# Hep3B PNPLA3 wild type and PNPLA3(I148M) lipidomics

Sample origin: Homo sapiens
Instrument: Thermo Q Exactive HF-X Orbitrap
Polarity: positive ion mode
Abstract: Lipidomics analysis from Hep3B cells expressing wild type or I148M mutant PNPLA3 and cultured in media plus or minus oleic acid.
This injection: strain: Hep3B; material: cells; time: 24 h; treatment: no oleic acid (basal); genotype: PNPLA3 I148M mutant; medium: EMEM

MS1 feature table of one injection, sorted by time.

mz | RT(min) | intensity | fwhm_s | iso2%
884.4398 | 20.84 | 1.8e6 | 4 | -
540.4468 | 20.84 | 1.1e6 | 11 | -
963.9066 | 20.85 | 2.1e6 | 11 | -
274.2737 | 20.87 | 2.1e6 | 53 | -
1498.3571 | 20.87 | 1.8e6 | 5 | -
1497.3536 | 20.87 | 1.1e6 | 6 | -
702.5351 | 20.87 | 1.1e6 | 21 | -
862.7843 | 20.88 | 6.4e6 | 5 | -
843.7409 | 20.88 | 5.8e6 | 5 | 21
665.5980 | 20.88 | 4.7e6 | 29 | -
933.7873 | 20.88 | 4.2e6 | 7 | 20
959.8016 | 20.88 | 3.4e6 | 5 | -
1749.5823 | 20.88 | 2.5e6 | 10 | -
972.8562 | 20.88 | 2.0e6 | 4 | -
629.5501 | 20.88 | 1.9e6 | 11 | -
949.7601 | 20.88 | 1.8e6 | 7 | -
1645.5223 | 20.88 | 1.8e6 | 5 | 64
1815.6240 | 20.88 | 1.5e6 | 5 | -
992.8666 | 20.88 | 1.5e6 | 11 | -
556.4412 | 20.88 | 1.3e6 | 15 | -
1813.6158 | 20.88 | 1.0e6 | 4 | -
408.3683 | 20.88 | 7.3e5 | 16 | -
246.2423 | 20.88 | 7.0e5 | 14 | -
1363.2024 | 20.90 | 5.7e6 | 4 | -
921.7873 | 20.90 | 4.9e6 | 5 | -
699.6027 | 20.90 | 3.0e6 | 54 | -
1751.5923 | 20.90 | 2.5e6 | 7 | -
570.4570 | 20.90 | 2.2e6 | 18 | -
664.4566 | 20.90 | 1.6e6 | 19 | -
482.4049 | 20.90 | 1.6e6 | 142 | -
1827.6303 | 20.90 | 1.5e6 | 10 | -
704.6299 | 20.90 | 1.5e6 | 20 | -
1004.8637 | 20.91 | 4.8e6 | 7 | -
1789.6127 | 20.91 | 3.2e6 | 6 | 50
1801.6173 | 20.91 | 2.4e6 | 11 | 75
883.0917 | 20.91 | 2.4e6 | 4 | -
891.9015 | 20.91 | 2.0e6 | 4 | -
760.5822 | 20.91 | 1.1e6 | 16 | -
701.5828 | 20.91 | 1.0e6 | 10 | -
945.8602 | 20.91 | 8.9e5 | 7 | -
747.6620 | 20.91 | 8.0e5 | 4 | -
672.5253 | 20.91 | 7.8e5 | 5 | -
222.9513 | 20.91 | 6.8e5 | 4 | -
1763.5997 | 20.93 | 6.5e6 | 5 | 100
911.7450 | 20.93 | 5.9e6 | 5 | 26
665.6547 | 20.93 | 4.0e6 | 350 | -
1775.5991 | 20.93 | 3.7e6 | 7 | 67
836.7690 | 20.93 | 3.3e6 | 5 | -
932.8585 | 20.93 | 3.0e6 | 5 | -
898.6380 | 20.93 | 2.5e6 | 4 | -
891.7163 | 20.93 | 2.2e6 | 5 | -
899.6569 | 20.93 | 1.6e6 | 4 | -
1769.5590 | 20.93 | 1.5e6 | 5 | -
884.0840 | 20.93 | 1.5e6 | 4 | -
222.7060 | 20.93 | 1.0e6 | 6 | -
246.1010 | 20.93 | 9.6e5 | 18 | -
1750.5882 | 20.94 | 2.8e6 | 10 | -
217.1044 | 20.94 | 1.2e6 | 19 | -
222.7001 | 20.94 | 8.9e5 | 5 | -
885.7303 | 20.96 | 7.0e6 | 6 | 31
214.3737 | 20.96 | 2.4e6 | 12 | -
589.5185 | 20.96 | 2.1e6 | 7 | -
1742.5385 | 20.96 | 1.8e6 | 4 | -
639.5809 | 20.96 | 1.0e6 | 11 | -
1030.8792 | 20.96 | 9.0e5 | 6 | -
1564.4045 | 20.97 | 3.9e6 | 4 | -
1716.5188 | 20.97 | 3.8e6 | 4 | 52
1563.4023 | 20.97 | 2.3e6 | 8 | -
216.1960 | 20.97 | 1.4e6 | 6 | -
746.5625 | 20.97 | 1.2e6 | 9 | -
216.2022 | 20.97 | 1.1e6 | 7 | -
628.4991 | 20.97 | 9.6e5 | 15 | -
976.9269 | 20.97 | 8.4e5 | 5 | -
1001.9040 | 20.97 | 8.2e5 | 7 | -
216.4470 | 20.97 | 8.2e5 | 4 | -
563.5027 | 20.99 | 5.1e6 | 5 | -
857.4149 | 20.99 | 3.0e6 | 6 | -
872.2832 | 20.99 | 2.9e6 | 6 | -
873.2993 | 20.99 | 1.9e6 | 5 | -
858.4031 | 20.99 | 1.8e6 | 5 | -
438.3783 | 20.99 | 1.3e6 | 20 | -
1646.5269 | 20.99 | 9.4e5 | 5 | -
761.5867 | 20.99 | 7.6e5 | 11 | -
1690.5069 | 21.00 | 2.6e6 | 6 | -
729.6581 | 21.00 | 2.4e6 | 18 | -
1828.6347 | 21.00 | 2.2e6 | 10 | -
967.8810 | 21.00 | 1.9e6 | 14 | -
1537.3849 | 21.00 | 1.3e6 | 7 | 57
637.6239 | 21.00 | 1.1e6 | 7 | -
832.7165 | 21.00 | 9.8e5 | 4 | -
846.9493 | 21.00 | 8.5e5 | 4 | -
209.6924 | 21.00 | 8.3e5 | 5 | -
218.2112 | 21.00 | 6.3e5 | 12 | -
209.9435 | 21.00 | 5.7e5 | 4 | -
859.7145 | 21.01 | 5.7e6 | 5 | 24
537.4870 | 21.01 | 2.9e6 | 5 | -
1665.4960 | 21.01 | 2.4e6 | 4 | -
630.6181 | 21.01 | 1.9e6 | 5 | -
725.6867 | 21.01 | 1.8e6 | 12 | -
845.9347 | 21.01 | 1.7e6 | 4 | -
914.8891 | 21.01 | 1.5e6 | 6 | -
760.6729 | 21.01 | 1.5e6 | 15 | -
716.5512 | 21.01 | 6.9e5 | 5 | -
211.1325 | 21.03 | 7.1e5 | 5 | -
391.2836 | 21.03 | 6.7e5 | 13 | -
985.8185 | 21.05 | 5.7e6 | 5 | 20
1033.8960 | 21.05 | 2.8e6 | 5 | -
1032.8937 | 21.05 | 2.5e6 | 8 | -
1036.8894 | 21.05 | 1.8e6 | 5 | -
1001.7932 | 21.05 | 1.7e6 | 6 | 35
732.5501 | 21.05 | 1.1e6 | 17 | -
721.5870 | 21.05 | 7.5e5 | 6 | -
290.2684 | 21.05 | 7.1e5 | 15 | -
716.6328 | 21.06 | 5.1e6 | 11 | -
968.8646 | 21.06 | 3.9e6 | 10 | -
680.4801 | 21.06 | 1.2e6 | 16 | -
707.6052 | 21.06 | 1.1e6 | 14 | -
1027.9092 | 21.06 | 1.0e6 | 14 | -
1052.9180 | 21.06 | 7.5e5 | 8 | -
1010.8727 | 21.08 | 3.1e6 | 4 | -
975.7762 | 21.08 | 2.4e6 | 4 | 37
759.6717 | 21.08 | 2.0e6 | 21 | -
996.8900 | 21.08 | 1.7e6 | 4 | -
994.8782 | 21.08 | 1.6e6 | 4 | -
271.1512 | 21.08 | 9.1e5 | 5 | -
537.5348 | 21.08 | 6.5e5 | 5 | -
951.7762 | 21.09 | 5.7e6 | 4 | 22
1630.4496 | 21.09 | 1.1e6 | 4 | -
226.9513 | 21.09 | 5.9e5 | 4 | -
1843.6617 | 21.11 | 5.8e6 | 4 | 69
1842.6496 | 21.11 | 2.6e6 | 4 | -
604.6023 | 21.11 | 1.6e6 | 4 | -
925.7627 | 21.12 | 7.0e6 | 5 | -
912.8400 | 21.12 | 5.1e6 | 4 | -
897.9179 | 21.12 | 3.3e6 | 5 | -
971.8764 | 21.12 | 2.2e6 | 5 | -
946.8763 | 21.13 | 5.5e6 | 5 | -
1796.5792 | 21.13 | 4.6e6 | 3 | 90
945.8624 | 21.13 | 4.4e6 | 5 | -
887.8067 | 21.13 | 2.6e6 | 4 | -
226.2102 | 21.13 | 2.1e6 | 5 | -
683.6564 | 21.13 | 1.9e6 | 20 | -
904.3389 | 21.13 | 1.7e6 | 5 | -
226.4608 | 21.13 | 1.4e6 | 4 | -
226.2035 | 21.15 | 2.5e6 | 6 | -
226.4546 | 21.15 | 1.6e6 | 5 | -
496.4203 | 21.15 | 1.4e6 | 8 | -
1770.5651 | 21.16 | 4.3e6 | 4 | 78
219.9568 | 21.18 | 1.8e6 | 7 | -
1528.4075 | 21.18 | 1.7e6 | 10 | -
899.7448 | 21.19 | 6.8e6 | 5 | 21
1744.5506 | 21.19 | 6.8e6 | 4 | 76
871.2447 | 21.19 | 6.2e6 | 4 | -
886.4890 | 21.19 | 6.1e6 | 5 | -
214.3711 | 21.19 | 4.6e6 | 11 | -
219.6997 | 21.19 | 4.0e6 | 5 | -
640.6029 | 21.19 | 4.0e6 | 4 | -
921.8683 | 21.19 | 3.9e6 | 5 | -
219.7063 | 21.19 | 3.1e6 | 6 | -
219.9507 | 21.19 | 2.4e6 | 5 | -
1507.3409 | 21.19 | 1.7e6 | 6 | -
1886.7405 | 21.21 | 2.7e6 | 9 | -
1504.3950 | 21.21 | 2.2e6 | 5 | -
302.7929 | 21.21 | 1.3e6 | 9 | -
1475.3665 | 21.22 | 6.8e6 | 4 | 56
845.5623 | 21.22 | 3.6e6 | 6 | -
860.1313 | 21.22 | 3.0e6 | 7 | -
384.3253 | 21.22 | 1.2e6 | 5 | -
1718.5364 | 21.24 | 4.4e6 | 4 | 108
852.3360 | 21.24 | 2.4e6 | 4 | -
1692.5203 | 21.25 | 5.7e6 | 4 | 72
1503.3907 | 21.25 | 5.5e6 | 7 | -
213.1960 | 21.25 | 2.7e6 | 5 | -
213.2022 | 21.25 | 2.2e6 | 5 | -
1527.4020 | 21.25 | 2.0e6 | 9 | -
853.2433 | 21.25 | 1.8e6 | 5 | -
556.4419 | 21.25 | 1.5e6 | 32 | -
964.9186 | 21.27 | 1.7e6 | 5 | -
981.8652 | 21.27 | 1.3e6 | 6 | -
1237.1550 | 21.28 | 5.6e6 | 5 | 51
1449.3547 | 21.28 | 4.0e6 | 4 | 52
1315.2016 | 21.28 | 3.7e6 | 8 | -
1455.3103 | 21.28 | 1.4e6 | 3 | -
523.4716 | 21.28 | 1.1e6 | 3 | -
614.5869 | 21.30 | 5.2e6 | 5 | -
1194.1127 | 21.30 | 4.7e6 | 3 | -
1859.7260 | 21.30 | 3.2e6 | 4 | 99
671.5736 | 21.30 | 2.3e6 | 4 | -
1833.7074 | 21.30 | 1.9e6 | 5 | -
910.7923 | 21.30 | 1.5e6 | 4 | -
203.1792 | 21.30 | 1.2e6 | 4 | -
1885.7401 | 21.30 | 1.1e6 | 4 | -
367.2845 | 21.30 | 1.1e6 | 4 | -
217.1949 | 21.30 | 1.0e6 | 4 | -
371.4348 | 21.30 | 9.0e5 | 4 | -
233.2260 | 21.30 | 8.7e5 | 4 | -
724.5137 | 21.30 | 7.1e5 | 8 | -
1289.1885 | 21.31 | 6.1e6 | 8 | 47
968.8691 | 21.31 | 3.0e6 | 8 | -
243.2107 | 21.31 | 2.5e6 | 4 | -
